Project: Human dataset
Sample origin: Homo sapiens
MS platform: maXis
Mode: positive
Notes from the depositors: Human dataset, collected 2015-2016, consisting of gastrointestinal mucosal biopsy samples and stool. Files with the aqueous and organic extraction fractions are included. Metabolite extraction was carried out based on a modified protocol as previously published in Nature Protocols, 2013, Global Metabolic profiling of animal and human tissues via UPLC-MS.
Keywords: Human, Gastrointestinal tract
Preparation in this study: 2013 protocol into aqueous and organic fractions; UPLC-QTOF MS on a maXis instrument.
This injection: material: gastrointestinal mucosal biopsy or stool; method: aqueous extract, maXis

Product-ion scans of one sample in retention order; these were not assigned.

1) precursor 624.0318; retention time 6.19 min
393.969=3
455.984=2
475.992=3
477.989=6
540.005=15
558.015=4
622.029=100
624.032=3

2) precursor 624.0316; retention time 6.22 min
393.970=3
413.975=2
455.987=3
475.993=3
477.990=5
540.005=13
541.008=3
558.016=5
622.029=100

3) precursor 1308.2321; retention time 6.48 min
146.062=27
159.091=100
173.132=31
200.138=38
201.124=22
214.124=37
227.070=33
228.133=22
244.092=38
262.100=33
278.114=52
279.099=30
302.110=40
315.150=27
345.099=24
588.258=22
687.225=22
782.840=24

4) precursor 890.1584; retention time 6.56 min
103.054=24
110.069=35
120.080=61
129.067=25
129.102=100
136.076=62
138.052=24
143.117=26
187.108=29
189.089=29
199.074=25
214.156=26
215.140=24
217.101=34
259.092=27
261.155=38
280.136=27
517.230=29

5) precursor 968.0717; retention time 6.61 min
110.071=24
111.074=23
120.080=61
129.102=100
138.087=21
186.125=21
187.111=41
229.118=29
243.133=23
258.116=21
326.130=25
345.184=21
403.263=22
447.251=23
476.230=28
512.782=27
573.360=23
664.716=20

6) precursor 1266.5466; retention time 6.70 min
120.081=100
129.102=50
132.098=32
136.075=71
167.080=32
189.121=60
200.102=46
204.086=32
226.152=31
284.125=37
405.202=32
563.285=34
614.289=30
656.604=31
656.841=36
730.622=35
730.886=33
913.152=31

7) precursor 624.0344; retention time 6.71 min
393.969=4
413.977=2
455.987=3
475.991=3
477.988=5
540.005=12
558.016=5
622.028=100
624.028=3

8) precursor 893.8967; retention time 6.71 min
120.080=63
129.101=100
136.074=29
183.112=23
187.068=27
200.148=23
201.121=30
203.067=33
217.082=27
223.107=23
225.098=29
225.123=27
243.126=25
351.130=22
423.195=24
551.302=25
695.393=23
732.211=22

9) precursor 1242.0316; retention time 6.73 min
120.080=100
129.102=75
136.075=50
189.123=25
191.116=27
216.093=27
284.124=31
632.066=24
649.833=24
657.095=31
677.860=25
684.613=41
685.874=25
761.869=24
842.062=24
876.124=30
974.182=24
1130.137=25

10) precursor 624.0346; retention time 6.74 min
393.970=4
413.976=2
455.987=3
475.991=3
477.990=6
540.005=14
558.014=5
622.028=100
624.030=3

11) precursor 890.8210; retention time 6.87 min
110.071=100
120.080=41
129.102=81
130.106=35
136.075=65
159.091=34
169.097=35
185.164=51
212.103=43
213.158=45
235.120=35
237.133=69
240.133=36
298.146=51
427.733=42
440.224=35
467.269=35
535.822=31

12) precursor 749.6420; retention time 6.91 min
110.070=78
120.080=54
129.102=100
136.073=37
159.089=41
159.120=26
166.059=26
173.128=28
185.168=44
216.094=27
233.162=32
270.141=37
280.140=26
281.151=27
372.184=36
411.228=29
467.205=27
693.883=27

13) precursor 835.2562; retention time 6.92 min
110.070=48
120.080=32
129.103=100
136.077=37
156.076=21
159.093=28
166.059=24
169.098=24
171.112=24
183.112=24
185.164=20
213.090=28
213.157=24
237.133=43
284.126=36
396.228=20
655.320=21
685.290=21

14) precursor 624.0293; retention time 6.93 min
331.952=2
393.968=5
413.976=3
455.985=3
475.991=4
477.988=6
540.003=16
558.015=5
622.028=100
624.029=3

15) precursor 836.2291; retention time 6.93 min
110.072=100
120.080=95
129.103=63
136.074=61
166.061=34
171.114=34
186.120=32
187.068=60
207.113=31
209.101=30
213.088=41
220.111=26
237.136=58
266.160=38
350.213=42
355.191=29
738.888=43
807.396=28

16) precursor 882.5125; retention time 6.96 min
110.072=84
120.080=62
129.101=100
136.075=56
157.095=32
159.088=37
166.060=37
169.134=43
185.166=42
189.086=31
201.124=62
209.100=32
213.154=36
223.154=35
237.134=74
239.148=35
284.128=40
474.239=31

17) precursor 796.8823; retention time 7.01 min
110.071=100
120.080=57
129.102=92
136.074=31
141.102=38
166.059=24
169.135=24
175.120=21
185.163=28
213.086=35
213.157=29
225.096=25
237.136=57
238.119=20
266.156=26
284.125=30
298.142=23
351.203=24

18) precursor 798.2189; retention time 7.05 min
110.071=83
120.080=69
129.102=100
136.076=29
138.063=26
157.135=24
159.092=41
185.164=28
186.120=34
209.103=26
209.137=26
235.119=24
240.129=23
325.188=24
445.208=27
654.349=40
696.380=24
767.435=30

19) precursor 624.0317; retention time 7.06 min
331.954=2
393.970=3
413.975=2
415.972=2
455.989=3
475.994=4
477.987=5
540.006=13
558.015=5
622.028=100
624.032=3

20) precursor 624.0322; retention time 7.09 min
393.969=3
413.978=2
455.987=3
475.994=2
477.989=6
540.006=13
541.009=3
558.015=5
622.028=100
624.035=3

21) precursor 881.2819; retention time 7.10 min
110.071=30
120.080=71
129.102=100
136.074=69
159.073=20
171.110=26
181.112=19
185.164=26
199.075=19
237.131=24
239.150=19
430.212=24
456.213=21
495.222=21
713.362=21
727.406=19
772.431=25
824.011=19

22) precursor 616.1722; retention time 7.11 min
290.980=3
331.904=3
386.921=3
409.778=4
427.787=3
427.948=3
479.084=3
491.738=3
498.156=3
499.138=4
516.076=3
543.150=3
557.161=46
557.898=3
558.163=18
559.156=7
614.177=7
616.174=100

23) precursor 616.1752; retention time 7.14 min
498.148=3
499.148=1
543.148=1
544.158=1
555.164=4
556.170=2
557.163=36
558.165=15
559.171=3
560.164=1
601.147=1
614.178=8
616.175=100

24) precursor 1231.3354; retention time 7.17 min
110.076=14
120.080=18
129.102=23
136.076=28
159.087=16
226.076=14
498.143=18
516.274=16
571.183=29
597.172=18
615.164=100
616.166=64
617.174=18
656.586=18
782.880=16
1155.976=15
1229.324=15
1231.349=44

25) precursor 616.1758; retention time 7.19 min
498.147=3
499.149=1
543.144=1
544.155=1
555.165=4
556.171=1
557.163=41
558.165=16
559.170=4
614.178=7
616.175=100

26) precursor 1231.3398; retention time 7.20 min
129.098=11
159.089=11
284.124=12
298.174=9
498.147=15
571.180=36
572.185=14
573.181=10
614.179=15
615.165=100
616.177=54
617.171=22
666.365=10
722.390=9
780.387=9
781.822=10
1223.400=13
1231.343=47

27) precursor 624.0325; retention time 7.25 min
393.969=4
413.975=2
455.989=3
475.993=3
477.988=5
540.005=12
558.017=3
622.029=100
624.031=2

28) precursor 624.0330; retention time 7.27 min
393.970=4
415.971=2
455.988=2
475.992=3
477.987=5
540.005=13
558.015=5
622.029=100
624.035=2

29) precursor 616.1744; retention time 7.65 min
202.903=4
306.153=3
392.298=3
408.920=4
414.404=3
498.152=13
516.351=4
543.155=4
555.197=4
556.180=5
557.161=45
558.019=5
558.164=14
559.163=6
572.139=4
599.169=3
614.177=7
616.174=100

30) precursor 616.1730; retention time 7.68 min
188.918=5
224.918=3
422.849=3
434.282=3
454.957=3
489.802=3
495.995=3
498.161=6
499.152=3
509.752=3
555.176=5
557.162=45
558.165=20
559.165=3
572.130=4
614.175=16
614.412=3
616.175=100
